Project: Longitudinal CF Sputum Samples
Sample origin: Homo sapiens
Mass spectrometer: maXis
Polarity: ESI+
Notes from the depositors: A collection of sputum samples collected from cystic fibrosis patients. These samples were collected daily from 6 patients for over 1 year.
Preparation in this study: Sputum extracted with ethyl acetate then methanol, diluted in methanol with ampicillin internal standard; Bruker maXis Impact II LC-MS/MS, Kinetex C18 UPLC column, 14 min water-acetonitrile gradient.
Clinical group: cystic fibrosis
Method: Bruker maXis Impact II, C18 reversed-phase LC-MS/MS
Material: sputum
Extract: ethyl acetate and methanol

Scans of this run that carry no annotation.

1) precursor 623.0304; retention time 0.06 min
major | 477.985,540.007,623.030
moderate | 351.962,373.956,455.988,475.998,558.017
minor | 393.970,415.969,457.985

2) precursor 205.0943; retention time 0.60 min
major | 115.050,117.053,118.060,130.061,143.068
moderate | 91.050,132.077,142.061,144.075,146.056
minor | 103.050,116.052,119.063,170.054

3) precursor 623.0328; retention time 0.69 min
major | 540.004,623.036
moderate | 351.957,415.980,455.999,475.992,477.990,541.006,558.010
minor | 255.053

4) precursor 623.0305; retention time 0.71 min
major | 540.006,623.032
moderate | 331.954,351.957,393.969,413.982,455.982,475.992,477.986,540.999,558.013
minor | 125.987,371.970,415.977

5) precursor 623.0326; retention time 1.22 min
major | 540.005,623.035
moderate | 413.980,415.972,455.989,475.991,477.988,558.018
minor | 265.939,290.004,352.940,393.962,435.983,478.978

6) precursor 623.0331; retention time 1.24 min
major | 540.008,623.034
moderate | 191.956,291.933,329.962,331.953,351.970,413.967,415.978,455.981,457.978,475.993,477.990,541.012

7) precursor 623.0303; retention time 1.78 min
major | 540.005,558.018,623.030
moderate | 351.959,393.967,413.974,415.972,455.990,475.991,477.985,541.018
minor | 291.941,331.951,414.984

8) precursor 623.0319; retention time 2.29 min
major | 413.978,477.987,540.007,623.032
moderate | 125.987,287.953,289.935,331.956,393.976,415.970,455.989,457.996,475.994,558.023

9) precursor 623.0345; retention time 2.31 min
major | 540.002,623.028
moderate | 269.936,393.971,455.986,475.996,477.996,558.011
minor | 289.938,331.950,351.990,354.941,366.149,415.972

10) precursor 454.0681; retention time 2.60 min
major | 255.052
moderate | 152.053,209.048,211.060,256.057,270.062
minor | 116.022,126.007,136.071,144.028,194.988,197.106,221.963,255.015

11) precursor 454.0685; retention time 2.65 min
major | 255.054
moderate | 144.019,256.053,270.062,356.098
minor | 140.020,170.056,211.063,227.063,252.046,269.058,269.121,347.181,367.164

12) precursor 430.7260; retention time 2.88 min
major | 201.121
moderate | 132.096,183.109,242.146
minor | 86.087,141.099,198.121,202.124,209.104,217.106,229.115,261.089,275.161,383.163

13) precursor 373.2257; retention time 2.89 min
major | 129.099,201.120
moderate | 84.078,110.065,141.099,143.113,173.121,195.076,197.127,240.132,260.188,272.130,353.217,373.221

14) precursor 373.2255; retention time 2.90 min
major | 129.098,201.121,240.134
moderate | 84.075,86.093,147.110,156.099,197.125,215.136,258.144,260.194
minor | 243.172,371.224,373.223

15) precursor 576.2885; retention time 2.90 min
major | 576.290
moderate | 110.071,120.079,203.103,215.135,229.157,246.145,272.158,348.168,400.186,464.250,471.256,480.725,534.278

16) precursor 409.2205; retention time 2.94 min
major | 136.071,201.122
moderate | 102.051,129.096,156.097,165.050,173.089,183.107,186.118,188.068,215.138,229.112,235.114,386.178

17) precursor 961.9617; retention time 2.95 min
major | 961.961
moderate | 952.323
minor | 203.098,244.131,301.201,615.330,641.315,717.372,822.519,860.921,861.427,861.914,906.927,959.983

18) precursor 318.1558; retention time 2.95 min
major | 86.093,120.074,129.098,173.125
moderate | 84.076,102.086,110.066,136.071,159.090,159.110,188.071,209.139,223.142,286.150

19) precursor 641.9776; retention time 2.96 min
major | 203.101
moderate | 228.129,247.116,326.171,354.119,411.705,463.243,568.282,635.960,638.361,639.339
minor | 628.690,639.268,639.966

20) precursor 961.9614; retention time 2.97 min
major | 961.958
moderate | 331.165,735.069,958.470
minor | 265.148,520.308,617.226,682.671,759.376,824.369,959.357,959.874,959.987,960.418

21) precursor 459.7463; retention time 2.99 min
major | 129.096,201.122,215.138,231.169
moderate | 105.062,120.076,130.082,197.127,203.100,216.138,219.129,229.116,396.194,457.274

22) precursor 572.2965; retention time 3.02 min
major | 132.097,229.152,291.146,292.146,416.197,440.208,456.205
moderate | 120.072,258.142,329.185,344.118,455.736,465.222,543.283

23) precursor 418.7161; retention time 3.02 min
major | 187.142
moderate | 110.064,129.098,136.070,143.111,186.118,188.141,201.123,215.138,227.094,229.120,230.151,275.128,322.663

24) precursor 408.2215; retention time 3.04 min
major | 136.072,201.121,235.118
moderate | 86.092,102.049,129.099,141.097,155.085,173.089,183.111,240.133,386.175,387.186
minor | 229.118

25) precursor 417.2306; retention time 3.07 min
major | 110.067,129.097,187.141,201.121
moderate | 112.082,118.080,136.075,142.120,173.125,183.107,187.090,200.134,215.138,231.170

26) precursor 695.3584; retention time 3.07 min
major | 695.361
moderate | 120.039,215.138,217.076,386.165,471.261,543.283,549.272,576.246,588.298,692.366,693.275,693.352,693.848

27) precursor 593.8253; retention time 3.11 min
major | 229.115,535.287,593.823
moderate | 102.049,129.097,183.110,230.114,247.130,258.110,397.732,415.246,462.256,470.762,483.324

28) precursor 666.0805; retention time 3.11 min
major | 215.134,230.112,343.196,569.031,569.291,663.352,664.298,666.072
moderate | 325.150,361.183,438.235,527.761,545.270,566.790

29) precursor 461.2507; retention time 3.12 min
major | 201.120,215.142,229.116
moderate | 116.064,165.051,171.072,173.129,187.146,203.100,219.130,243.129,247.112,267.114,371.213

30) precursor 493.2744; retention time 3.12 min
major | 110.064,136.070,156.073,263.137,493.277
moderate | 120.078,187.086,212.117,216.137,267.134,269.164,295.169,306.143,378.166

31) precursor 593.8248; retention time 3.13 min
major | 129.100,229.116,247.127,406.243,415.247,483.333,535.288,535.786,593.826
moderate | 102.050,230.113,258.108,370.246,536.288

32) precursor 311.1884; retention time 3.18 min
major | 110.068,129.097,181.106,207.120,235.116
moderate | 84.071,86.091,138.065,157.127,162.099,164.076,166.060,209.103,236.123

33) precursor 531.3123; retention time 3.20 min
major | 101.064,120.076,136.072,215.134,226.113,245.128,263.139,268.138,273.126,332.965,334.962,342.088,503.247,527.502

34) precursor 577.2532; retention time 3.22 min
major | 120.076,166.081,185.161,203.102,213.158,215.137,276.132,277.119
moderate | 101.066,187.141,217.080,229.116,229.151,294.144

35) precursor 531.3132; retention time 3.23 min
major | 159.086,181.058,199.180,215.135,229.153,417.241,459.242,527.259
moderate | 116.068,129.099,227.174,277.136,334.964,340.163

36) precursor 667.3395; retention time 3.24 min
major | 230.112
moderate | 102.050,129.099,155.079,186.077,248.153,297.159,360.186,372.152,411.243,527.263,665.376
minor | 245.074,343.198

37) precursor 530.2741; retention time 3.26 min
major | 530.271
moderate | 116.065,199.183,215.136,229.152,273.132,287.136,299.171,498.738
minor | 129.099,187.103,260.194,387.221,527.749

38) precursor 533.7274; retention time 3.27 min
major | 129.097,159.086,201.120,215.138,243.130,260.190,263.137,273.133,284.099,530.269,531.269
moderate | 86.089,256.106,516.706

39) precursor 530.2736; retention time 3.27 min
major | 530.269
moderate | 268.135,273.133
minor | 116.066,130.063,185.162,187.104,201.118,213.157,229.115,263.136,287.134,413.235,468.682

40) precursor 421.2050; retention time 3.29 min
major | 129.099,136.073,186.122
moderate | 84.074,86.091,104.048,120.076,173.090,225.104,243.142,267.112,299.156,300.168
minor | 187.142

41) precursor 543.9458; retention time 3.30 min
major | 173.126,188.066,201.121,215.137,301.114,302.132,405.868
moderate | 86.092,132.094,199.180,231.092,272.133,415.219,423.219

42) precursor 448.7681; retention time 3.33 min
major | 173.124,392.227,448.767
moderate | 116.064,129.099,159.089,185.090,201.119,215.132,243.130,387.188,392.731,393.222
minor | 203.095

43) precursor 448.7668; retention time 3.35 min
major | 173.127,201.122,215.133,392.230,448.770
moderate | 86.096,101.067,129.099,136.070,197.124,242.181,258.140,302.168,363.197

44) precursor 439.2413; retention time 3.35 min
major | 120.076,129.096,215.137
moderate | 86.091,136.068,183.145,211.141,216.100,227.109,229.118,229.151,298.133,318.172,350.150

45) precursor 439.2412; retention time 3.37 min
major | 120.075,201.120,215.135
moderate | 110.065,116.069,129.097,132.097,136.073,185.162,199.175,229.118,229.154,235.118,281.194

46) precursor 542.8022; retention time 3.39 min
major | 86.092,120.076,136.070,173.125,197.126,199.177,203.098,229.150,239.103,302.132,325.184,415.217
moderate | 173.091,231.093

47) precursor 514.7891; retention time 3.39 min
major | 215.136,243.130
moderate | 130.059,157.056,187.107,201.120,214.115,229.153,286.176,320.143,357.176,440.195,460.250,514.784

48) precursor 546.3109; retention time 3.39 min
major | 136.071,173.087,201.125,229.116,302.133,302.167
moderate | 166.083,215.138,245.183,267.126,281.148,356.216,358.159,415.216

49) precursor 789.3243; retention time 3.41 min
major | 303.109,406.177,444.197,461.214,537.209
moderate | 253.117,347.132,387.167,458.222,462.221,509.213,519.196,520.190,789.313

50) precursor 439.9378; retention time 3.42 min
major | 215.136,229.153,383.275
moderate | 129.097,136.070,143.116,199.175,216.137,227.110,271.194,355.274,401.178
minor | 183.142,187.069

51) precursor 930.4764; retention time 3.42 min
major | 403.181,930.481
moderate | 404.177,415.213,500.310,510.294,516.269,528.304
minor | 369.213,397.220,483.285,582.796,602.313,623.314

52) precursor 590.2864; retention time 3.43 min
major | 136.071,182.079,239.102,293.113,322.150,340.161,439.230
moderate | 102.049,165.052,193.093,201.122,265.114,350.132,421.219

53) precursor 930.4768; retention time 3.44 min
major | 403.182,930.475
moderate | 404.189,415.216,510.286,516.265,528.301
minor | 227.105,228.103,229.153,277.108,500.297,529.305,841.432

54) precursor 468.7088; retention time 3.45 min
major | 129.098,130.061,159.089,170.059,190.065,197.125,240.131,460.188,460.693
moderate | 160.093,229.114,285.089,362.095,389.243

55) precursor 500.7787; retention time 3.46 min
major | 159.088,173.124,201.122,215.137,263.133
moderate | 120.076,147.069,155.073,171.107,315.182,316.187,392.200,394.206,487.251

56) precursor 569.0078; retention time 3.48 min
major | 86.090,199.177,215.136,227.173
moderate | 110.065,120.080,129.096,136.066,187.139,201.119,216.140,228.131,228.176,493.952

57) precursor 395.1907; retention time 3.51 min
major | 201.121,235.108
moderate | 110.066,120.075,121.080,129.099,141.095,166.081,200.136,229.115
minor | 103.051,132.098,202.130,279.176

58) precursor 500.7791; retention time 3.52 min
major | 159.088,173.124,215.137
moderate | 129.097,131.078,201.120,254.109,272.120,302.172,315.180,349.733,486.257,487.253
minor | 229.151

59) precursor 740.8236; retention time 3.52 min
major | 189.083,189.121,290.168,646.769,740.825
moderate | 161.088,217.114,254.114,272.130,291.174,413.245,647.272,722.819,731.823

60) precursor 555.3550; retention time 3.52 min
major | 555.354
moderate | 325.152
minor | 116.067,147.108,215.141,218.152,229.151,258.142,284.124,297.156,326.149,397.208,438.238,547.339

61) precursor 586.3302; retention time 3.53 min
major | 86.093,118.083,143.115,171.110,229.120,229.153,231.169,284.198,357.176
moderate | 199.180,227.175,230.110,231.095,362.191

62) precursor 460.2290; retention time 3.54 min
major | 118.083,129.099,130.062,159.088,187.103,201.117,233.112
moderate | 84.075,120.075,197.160,200.134,215.136,330.178,414.233

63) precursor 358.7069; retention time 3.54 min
major | 173.126,185.100,237.132,254.158
moderate | 86.091,116.065,120.075,128.103,195.111,259.153,263.137
minor | 113.066,174.126,212.137

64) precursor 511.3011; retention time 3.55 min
major | 129.098,201.117,215.135,216.138,338.182
moderate | 120.074,136.071,229.147,234.121,235.102,320.171,424.473,433.249,451.260

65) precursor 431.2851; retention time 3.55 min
major | 173.125
moderate | 84.078,86.090,88.034,110.067,116.067,119.042,120.078,143.117,159.061,174.135,188.079,210.111,216.121

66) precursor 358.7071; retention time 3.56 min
major | 173.125,237.132,254.159
moderate | 86.091,115.084,116.066,120.077,128.101,174.129,185.100,195.109,255.160,259.152,263.138

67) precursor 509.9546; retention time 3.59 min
major | 120.076,129.098,185.163,201.120,215.135,277.123,279.171,509.950
moderate | 166.083,213.157,226.121,229.114,295.126,303.199

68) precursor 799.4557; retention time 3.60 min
major | 187.106,300.153,399.225,500.268,512.309,613.353
moderate | 185.159,215.133,301.157,314.207,400.227,401.206,595.337,614.352

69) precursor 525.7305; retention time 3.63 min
major | 129.098,130.061,240.133,260.197,273.133
moderate | 104.049,142.059,159.088,169.072,199.083,256.102,258.142,301.124,520.279

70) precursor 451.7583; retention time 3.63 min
major | 173.124,201.120
moderate | 120.075,128.103,129.098,143.115,174.125,197.122,202.078,229.154,230.075,254.158,384.206,401.231

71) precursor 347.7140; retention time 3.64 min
major | 110.066,120.075,131.113,132.099,136.072,167.078,178.132,205.139,223.156,233.141,235.117,251.150,252.149,302.161

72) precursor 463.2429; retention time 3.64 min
major | 136.071,201.122,215.137,235.116
moderate | 110.064,120.076,132.098,173.126,236.118,237.119,398.178,449.237,459.236,461.244

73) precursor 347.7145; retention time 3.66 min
major | 110.067,178.130,223.152,251.147,302.163,344.170
moderate | 86.092,120.077,132.096,138.063,233.138,252.152,268.175,303.162

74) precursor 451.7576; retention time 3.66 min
major | 173.125
moderate | 201.123,202.076,230.072,254.161,288.200,302.165,351.696,417.241
minor | 86.089,87.049,129.098,229.152,401.230

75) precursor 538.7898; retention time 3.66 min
major | 120.075,136.071,233.161,261.156,361.183,474.270
moderate | 132.097,197.125,201.121,213.158,215.138,259.088,270.182,292.119

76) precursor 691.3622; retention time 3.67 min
major | 187.104,342.199,350.169,505.265
moderate | 201.119,215.138,229.115,343.208,444.287,477.280,506.273,573.323,688.378,691.371

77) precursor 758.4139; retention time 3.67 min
major | 187.104,288.155,756.713,758.410
moderate | 185.160,213.158,270.143,401.239,558.287,559.307,615.327,665.349,755.404,756.376

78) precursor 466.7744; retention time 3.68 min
major | 201.121,428.286
moderate | 86.090,157.131,169.094,202.123,207.109,229.118,235.105,249.155,263.098,332.158,464.722
minor | 215.138

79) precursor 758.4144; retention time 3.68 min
major | 187.105,288.153
moderate | 188.109,656.356,665.360,665.856,758.411
minor | 185.162,186.163,558.296,608.817,615.349,749.417,756.726

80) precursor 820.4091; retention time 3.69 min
major | 521.226,522.225,608.255,820.403
moderate | 227.101,227.169,295.133,314.135,356.145,357.144,443.175,769.895,802.403,817.461

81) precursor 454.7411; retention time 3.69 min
major | 173.126,184.068,202.079,230.075,351.699,417.244,451.230
moderate | 174.130,175.115,185.051,201.121,254.158,281.111,288.202

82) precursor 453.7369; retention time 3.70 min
major | 173.125,202.080,230.075,417.246,451.231
moderate | 86.091,120.076,184.070,185.053,201.119,237.133,254.159,271.174,288.201

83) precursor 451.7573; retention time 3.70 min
major | 173.125,202.080,230.075,417.246
moderate | 120.077,174.129,184.068,185.053,201.120,254.159,281.111,288.202,351.699,401.230

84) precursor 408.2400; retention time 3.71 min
major | 129.096,183.147,254.158,326.171,401.226
moderate | 118.082,197.168,211.145,293.156,351.698,352.206,367.238,368.243,384.203

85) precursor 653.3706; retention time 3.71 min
major | 173.127
moderate | 86.089,116.067,136.071,201.121,230.112,231.167,254.056,258.145,314.171,566.979,570.314,647.359,651.272

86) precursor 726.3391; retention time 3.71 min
major | 726.338
moderate | 185.162,213.155,229.152,470.730,475.250,485.237,558.235,583.297,597.328,629.334,630.348,723.360,724.364

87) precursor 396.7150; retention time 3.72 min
major | 120.077,201.121
moderate | 141.096,156.097,175.116,183.108,202.125,226.119,271.173,288.200
minor | 167.089,251.116,269.125,304.158

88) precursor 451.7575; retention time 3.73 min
major | 173.125
moderate | 86.091,201.120,230.075,237.133,254.160,302.168,351.698,401.227
minor | 120.076,174.128,185.100,373.233,384.202

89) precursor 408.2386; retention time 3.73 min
major | 129.097,183.145,211.140,254.160,326.170,327.170
moderate | 84.075,104.048,118.081,197.162,237.131,249.124,381.206,401.225

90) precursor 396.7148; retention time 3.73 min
major | 120.077,201.122
moderate | 86.091,141.108,156.096,175.113,207.110,235.114,249.121,251.108,269.119,271.172,304.159
minor | 229.115

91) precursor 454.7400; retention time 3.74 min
major | 173.125
moderate | 174.128,201.121,237.132,254.159,351.698,352.203,384.203,401.231,451.230
minor | 185.098,202.078,230.073,302.169
